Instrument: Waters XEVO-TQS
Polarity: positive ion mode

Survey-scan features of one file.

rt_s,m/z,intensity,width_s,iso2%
781,326.626,9.2e6,25,-
781,583.893,8.8e6,25,-
788,539.918,1.0e7,28,-
788,570.515,8.0e6,25,-
788,797.807,7.3e6,28,-
791,628.507,9.2e6,57,-
794,754.474,9.0e6,54,-
794,606.552,8.6e6,57,-
797,584.789,1.1e7,70,-
797,628.379,1.0e7,79,-
797,583.957,9.8e6,25,-
797,430.137,8.8e6,19,-
797,334.820,8.6e6,41,-
804,518.090,9.1e6,51,-
804,570.195,8.8e6,41,-
804,628.699,8.6e6,35,-
804,666.720,7.3e6,22,-
807,570.387,9.6e6,136,-
807,628.123,9.4e6,70,-
810,628.315,9.9e6,85,-
810,518.474,9.9e6,95,-
813,585.045,1.1e7,22,-
813,539.982,8.9e6,19,-
816,562.065,9.7e6,28,-
816,622.682,9.2e6,51,-
816,577.620,8.3e6,22,-
819,570.579,8.5e6,47,-
823,528.076,8.4e6,35,-
823,488.261,8.1e6,22,-
826,628.251,1.1e7,108,-
826,584.917,1.1e7,54,-
826,584.725,1.1e7,212,-
826,488.069,9.7e6,35,-
826,496.454,8.9e6,25,-
826,797.999,8.5e6,22,-
826,539.918,7.5e6,16,-
829,752.362,1.0e7,19,-
832,490.565,1.0e7,111,-
832,473.986,1.0e7,25,-
835,528.652,8.8e6,57,-
